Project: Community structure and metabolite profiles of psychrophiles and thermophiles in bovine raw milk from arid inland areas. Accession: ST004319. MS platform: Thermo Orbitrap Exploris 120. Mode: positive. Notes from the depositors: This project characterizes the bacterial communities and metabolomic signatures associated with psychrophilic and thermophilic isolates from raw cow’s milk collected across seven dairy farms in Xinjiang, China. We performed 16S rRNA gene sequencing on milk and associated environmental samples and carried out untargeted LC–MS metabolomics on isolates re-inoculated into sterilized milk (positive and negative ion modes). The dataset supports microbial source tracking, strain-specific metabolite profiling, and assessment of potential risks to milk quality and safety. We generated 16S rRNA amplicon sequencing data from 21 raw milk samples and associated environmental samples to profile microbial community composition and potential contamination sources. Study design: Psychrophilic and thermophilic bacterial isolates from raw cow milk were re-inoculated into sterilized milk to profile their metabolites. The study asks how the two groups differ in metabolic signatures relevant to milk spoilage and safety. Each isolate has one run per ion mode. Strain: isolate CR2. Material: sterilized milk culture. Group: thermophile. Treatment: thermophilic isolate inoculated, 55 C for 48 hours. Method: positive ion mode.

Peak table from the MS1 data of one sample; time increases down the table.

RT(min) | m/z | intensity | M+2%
5.87 | 383.6153 | 7.5e4 | -
5.87 | 992.7846 | 6.1e4 | -
5.88 | 396.3456 | 1.8e5 | -
5.88 | 580.3480 | 1.0e5 | -
5.88 | 412.3790 | 9.6e4 | -
5.88 | 304.6476 | 8.4e4 | -
5.88 | 359.2199 | 8.3e4 | -
5.88 | 476.2784 | 7.6e4 | -
5.88 | 471.3477 | 7.0e4 | -
5.88 | 609.2903 | 5.8e4 | -
5.88 | 275.2009 | 1.5e5 | -
5.88 | 337.2365 | 8.3e4 | -
5.88 | 397.3483 | 7.9e4 | -
5.89 | 423.1998 | 2.6e5 | -
5.89 | 518.3765 | 6.7e4 | -
5.89 | 385.8352 | 6.2e4 | -
5.89 | 313.2378 | 5.8e4 | -
5.89 | 281.2954 | 1.7e5 | -
5.89 | 418.2442 | 9.7e4 | -
5.89 | 418.3896 | 7.3e4 | -
5.89 | 401.2174 | 6.4e4 | -
5.90 | 410.2525 | 2.3e5 | -
5.90 | 391.2465 | 1.2e5 | -
5.90 | 452.2778 | 1.1e5 | -
5.90 | 351.2537 | 1.1e5 | -
5.90 | 652.4186 | 8.7e4 | -
5.90 | 837.6197 | 7.8e4 | -
5.90 | 110.0085 | 7.4e4 | -
5.90 | 302.3058 | 6.6e4 | -
5.90 | 154.9672 | 6.4e4 | -
5.90 | 273.1852 | 6.1e4 | -
5.90 | 278.2095 | 4.3e5 | -
5.90 | 419.3142 | 3.3e5 | -
5.90 | 426.2290 | 1.1e5 | -
5.90 | 330.9292 | 1.1e5 | -
5.90 | 295.1906 | 9.3e4 | -
5.90 | 221.1902 | 6.1e4 | -
5.91 | 318.1915 | 3.7e5 | -
5.91 | 113.0598 | 2.2e5 | -
5.91 | 301.1650 | 1.6e5 | -
